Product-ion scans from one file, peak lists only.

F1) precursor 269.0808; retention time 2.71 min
269.081:100 259.123:1 255.061:1 254.068:2 254.057:8 253.049:1 226.063:1 225.196:1 219.175:1 118.086:2

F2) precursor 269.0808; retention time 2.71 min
183.044:15 181.065:37 180.057:24 152.070:16 152.062:100 151.054:22 143.049:29 141.070:36 115.054:38 105.033:26
